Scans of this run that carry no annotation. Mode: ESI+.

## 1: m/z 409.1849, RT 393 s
strong (>30%): 409.1892
medium (5-30%): 135.0796 173.0952 215.1056 227.1062 229.1210 243.1000 243.1363 245.1164 253.1206 257.1167 261.1110 271.1317 275.1260 285.1101 285.1469 289.1066 289.1407 299.1266 299.1628 303.1213 303.1575 313.1412 317.1010 317.1371 331.1530 335.1475 345.1679 349.1244 349.1695 359.1466 365.1555 373.1624 377.1167 377.1544 391.1740

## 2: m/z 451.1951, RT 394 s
strong (>30%): 103.0381 123.0796 129.0536 167.0690 216.1722 217.1774 227.1063 229.1204 241.1207 257.1145 257.1523 271.1304 285.1099 295.1296 299.1254 303.1217 313.1056 313.1409 317.1367 331.1523 341.1354 345.1327 355.1517 359.1458 373.1240 373.1623 377.1583 389.1923 391.1341 391.1813 407.1619 415.1703 419.1205 419.1721 433.1406 433.1809

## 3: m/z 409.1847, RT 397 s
strong (>30%): 409.1868
medium (5-30%): 229.0866 231.1014 243.1012 243.1365 245.1173 253.1215 257.1161 271.1316 285.1090 285.1484 289.1037 299.1266 303.1568 313.1425 317.1378 331.1531 335.1473 349.1259 349.1655 359.1470 365.1538 377.1175 377.1560 391.2200
weak (<5%): 219.0996 231.1361 241.1212 247.0959 257.0796 257.1531 275.1262 289.1388 303.1216 317.1008 391.1754

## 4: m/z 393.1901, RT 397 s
strong (>30%): 227.1065 229.1211 241.1216 245.1162 255.1021 255.1376 259.1316 269.1157 269.1538 273.1108 273.1467 283.0968 283.1317 287.1269 287.1623 291.1199 297.1470 301.1061 301.1423 305.1352 315.1217 315.1579 317.1366 319.1165 319.1528 329.1735 333.1328 333.1705 343.1530 347.1842 349.1609 357.1669 361.1270 361.1611 375.1390 375.1818

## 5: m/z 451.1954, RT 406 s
strong (>30%): 451.2019
weak (<5%): 123.0806 153.0549 171.1179 179.0697 203.1073 229.1230 233.1185 255.1395 257.1171 267.1396 285.1134 295.1333 299.1281 309.1506 313.1437 323.1266 327.1222 327.1602 331.1555 341.1395 345.1355 345.1691 355.1545 359.1481 373.1656 377.1612 389.1925 391.1383 391.1770 407.1599 407.2043 415.1725 419.1327 419.1755 433.1833

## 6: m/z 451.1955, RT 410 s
strong (>30%): 451.2007
medium (5-30%): 419.1689
weak (<5%): 128.0701 159.0803 165.0902 167.0698 175.0749 175.1102 245.1154 253.1224 257.1162 281.1157 285.1113 289.1444 295.1315 299.1255 301.1457 303.1193 313.1424 317.1392 327.1580 331.1494 341.1371 345.1325 359.1487 373.1622 375.1365 377.1578 389.1548 389.1933 391.1342 391.1779 407.1591 407.2038 419.1259 433.1832

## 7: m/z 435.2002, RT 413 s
strong (>30%): 137.0955 149.0957 177.0903 203.1065 231.1016 241.1217 255.1383 269.1160 279.1372 283.1325 297.1109 297.1480 301.1068 301.1423 311.1262 311.1635 315.1222 315.1584 325.1428 329.1379 329.1747 339.1577 343.1527 357.1304 357.1695 361.1641 371.1843 375.1404 375.1830 385.1633 389.1940 391.1691 391.2104 403.1292 403.1768 417.1904

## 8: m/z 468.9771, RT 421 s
strong (>30%): 468.9760
medium (5-30%): 169.0125 174.0669 175.0746
weak (<5%): 176.0782 186.0152 300.9706 324.0611 326.9500 342.0717

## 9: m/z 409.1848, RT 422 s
strong (>30%): 409.1864
medium (5-30%): 233.1166 243.1371 257.1169 271.1314 275.1250 285.1469 289.1376 299.1268 303.1214 303.1564 313.1426 317.1382 331.1530 349.1733 359.1458 377.1618 391.1771
weak (<5%): 159.0796 201.1278 215.1065 225.1273 229.1215 243.1009 247.1323 257.1525 267.1378 271.0952 285.1115 289.1077 341.1369 345.1318 349.1305 365.1926 373.1624 377.1226

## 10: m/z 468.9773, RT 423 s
strong (>30%): 468.9759
medium (5-30%): 169.0124 174.0668 175.0746
weak (<5%): 186.0150 300.9702 324.0616 326.9502 327.0486 342.0724 395.1592

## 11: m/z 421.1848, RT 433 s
strong (>30%): 421.1797
medium (5-30%): 227.1997 329.1367 361.1632 389.1560
weak (<5%): 147.0799 175.1111 215.1051 229.1216 241.1204 255.1365 273.1476 283.1311 287.1259 297.1465 301.1414 305.1357 311.1254 311.1610 315.1206 315.1577 325.1436 325.1772 329.1721 341.2640 343.1523 343.1877 345.1662 347.1465 347.1838 357.1313 371.1454 371.1835 377.1912 385.1612 403.1707

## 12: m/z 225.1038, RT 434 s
strong (>30%): 205.0642 207.1563 219.0798
medium (5-30%): 169.1010 177.0694 183.1169 197.0950 197.1320 200.0624 201.0699 210.1025 213.0702 223.0539

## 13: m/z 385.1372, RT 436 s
strong (>30%): 115.0569
medium (5-30%): 129.0727 133.1006 141.0726 175.1474 303.2220
weak (<5%): 81.0693 95.0849 117.0529 119.0850 159.1158 173.1316

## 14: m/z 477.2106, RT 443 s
strong (>30%): 477.2166
medium (5-30%): 459.1938
weak (<5%): 95.0851 103.0385 107.0853 123.0798 133.1006 135.0802 147.1167 161.0966 167.0698 173.0951 187.1112 191.0687 217.0857 241.1217 283.1315 311.1251 325.1421 339.1560 343.1522 353.1735 357.1664 367.1523 371.1458 371.1835 373.1649 385.1631 399.1757 403.1715 409.3021 417.1894 433.1799 433.2168 445.1431 445.1861

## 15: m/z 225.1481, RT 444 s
strong (>30%): 225.1476

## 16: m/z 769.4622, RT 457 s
strong (>30%): 769.4606
medium (5-30%): 77.9494 104.0662 155.0434 181.8736 419.8037 542.7739 692.4302 709.4293 710.4343 752.4393
weak (<5%): 64.9633 67.0088 69.9959 82.9473 118.8579 133.1075 181.8881 184.7930 202.2120 286.2670 339.1028 350.7183 608.1904 678.3818

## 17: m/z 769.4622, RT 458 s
strong (>30%): 709.4382 769.4600
medium (5-30%): 691.4276 710.4309
weak (<5%): 184.0721 249.2768 311.8012 692.4228 751.4396

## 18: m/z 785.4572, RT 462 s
strong (>30%): 725.4320 785.4544
medium (5-30%): 689.4102 707.4232 708.4200 726.4326 767.4394
weak (<5%): 126.9200 150.0931 152.0249 549.1556 566.8758 671.8994 690.4056 746.4526 768.4344

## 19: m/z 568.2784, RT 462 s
strong (>30%): 326.2310 550.4075
medium (5-30%): 170.1170 238.1803 298.2361 308.2206 444.3481 462.3568 470.2978 480.3640 532.3967
weak (<5%): 280.2268 316.1674 488.3648 514.3901

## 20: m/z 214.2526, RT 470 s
strong (>30%): 214.2522
weak (<5%): 214.0746

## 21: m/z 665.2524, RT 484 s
strong (>30%): 665.2476
medium (5-30%): 505.1766
weak (<5%): 124.9516 312.0738 506.1788 525.8935 538.3352 634.2225 635.2099 637.2982 650.2209

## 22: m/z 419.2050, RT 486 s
strong (>30%): 419.2080
medium (5-30%): 136.9995 283.2260 341.1729 359.1838 387.1777 401.1923
weak (<5%): 121.1006 135.0797 155.0102 161.0952 253.1206 267.1375 271.1316 281.1517 285.1469 295.1325 295.1677 299.1279 299.1631 309.1467 313.1411 313.1778 317.1373 327.1208 327.1568 327.1937 331.1507 341.2101 345.1317 345.1682 355.1875 359.1526 369.1678 375.1746 387.1386

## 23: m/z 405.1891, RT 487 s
strong (>30%): 405.1860
medium (5-30%): 327.1582 345.1688 373.1618
weak (<5%): 95.0851 213.1273 217.1224 219.1011 239.1423 243.1372 257.1525 271.1327 271.1672 281.1173 281.1531 285.1113 285.1471 295.1326 299.1619 303.1569 309.1483 313.1425 313.1782 325.2704 327.1948 331.1544 331.1843 345.1331 345.2065 355.1519 355.1888 359.1844 361.1976 373.1980 387.1774 387.2177

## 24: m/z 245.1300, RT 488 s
strong (>30%): 209.1530
medium (5-30%): 245.1310

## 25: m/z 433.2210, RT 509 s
strong (>30%): 93.0694 109.0642 123.0798 133.1007 135.0798 145.0996 176.0369 199.1109 213.1265 219.1007 253.1213 281.1510 285.1476 295.1297 295.1663 309.1471 313.1413 313.1797 323.1623 327.1574 327.1931 331.1513 337.1773 341.1369 341.1725 355.1514 355.1894 369.1665 373.1638 373.2015 389.1900 397.1591 401.1541 401.1917 415.2083 415.2475

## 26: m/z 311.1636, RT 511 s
strong (>30%): 237.1266 279.1368 311.1648
medium (5-30%): 251.1429
weak (<5%): 296.1390

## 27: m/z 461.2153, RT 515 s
strong (>30%): 461.2144
weak (<5%): 103.0382 107.0849 121.1003 133.1008 139.0739 145.1003 147.1160 151.0740 159.1156 161.0587 177.0899 185.1313 187.1107 189.1245 205.0854 209.1167 215.1050 229.1204 231.1374 269.1519 317.0968 323.1627 327.1565 333.0914 341.2056 343.1884 369.1659 369.2048 383.1828 387.2131 401.1916 401.2291 417.2261 429.1844 443.2031

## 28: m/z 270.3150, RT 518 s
strong (>30%): 270.3145
weak (<5%): 255.1165

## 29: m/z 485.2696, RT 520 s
strong (>30%): 285.2413
medium (5-30%): 139.0149 213.0515
weak (<5%): 405.2387

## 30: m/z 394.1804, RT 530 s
strong (>30%): 86.0053 139.0150 179.0459 206.9868 214.1249 383.9975
medium (5-30%): 81.0694 127.0208 130.0499 198.1296 216.1409 265.0296 278.0992 331.2053 376.1947 385.0001
weak (<5%): 59.9372 60.9995 70.0368 71.0852 98.9836 107.8542 177.1286 194.2504 258.1244 327.2151 376.3188

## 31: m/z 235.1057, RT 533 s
strong (>30%): 151.0385 235.1054
medium (5-30%): 111.0531
weak (<5%): 152.0417

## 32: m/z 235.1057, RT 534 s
strong (>30%): 151.0385 235.1054
medium (5-30%): 111.0531

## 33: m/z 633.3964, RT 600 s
strong (>30%): 226.1511 531.3759

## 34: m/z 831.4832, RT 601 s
strong (>30%): 752.5170
medium (5-30%): 323.0850 367.1117 411.1371 455.1616 631.2696 632.2741 689.4805 690.4773 751.5155 753.5200 814.4755 831.4773
weak (<5%): 368.1138 499.1870

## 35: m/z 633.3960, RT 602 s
strong (>30%): 63.9635 85.9685 103.9735 143.8459 530.7264

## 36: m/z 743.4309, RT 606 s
strong (>30%): 543.2147 663.4614 664.4650 743.4279
medium (5-30%): 323.0843 367.1107 411.1360 455.1634 499.1900 544.2177 545.2209 601.4247 602.4285 665.4689 725.4174 726.4206
weak (<5%): 456.1668 603.4309 638.3694

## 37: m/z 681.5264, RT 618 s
strong (>30%): 681.5236
medium (5-30%): 603.4407
weak (<5%): 79.9861 177.9505 216.1715 345.1210 351.1165 403.3510 455.1591 483.3602 527.3859 585.4276 665.3914

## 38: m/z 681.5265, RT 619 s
strong (>30%): 681.5238
medium (5-30%): 585.4301 603.4404
weak (<5%): 150.1720 167.1167 296.3513 307.6720 351.1187 395.1428 455.1611 483.3629 527.3887 541.4023 605.7968 665.3942

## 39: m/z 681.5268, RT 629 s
strong (>30%): 681.5244
weak (<5%): 603.4398

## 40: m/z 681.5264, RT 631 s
strong (>30%): 681.5243
weak (<5%): 603.4438

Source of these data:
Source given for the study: environmental samples
Mass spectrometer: LTQ Orbitrap Elite
Material: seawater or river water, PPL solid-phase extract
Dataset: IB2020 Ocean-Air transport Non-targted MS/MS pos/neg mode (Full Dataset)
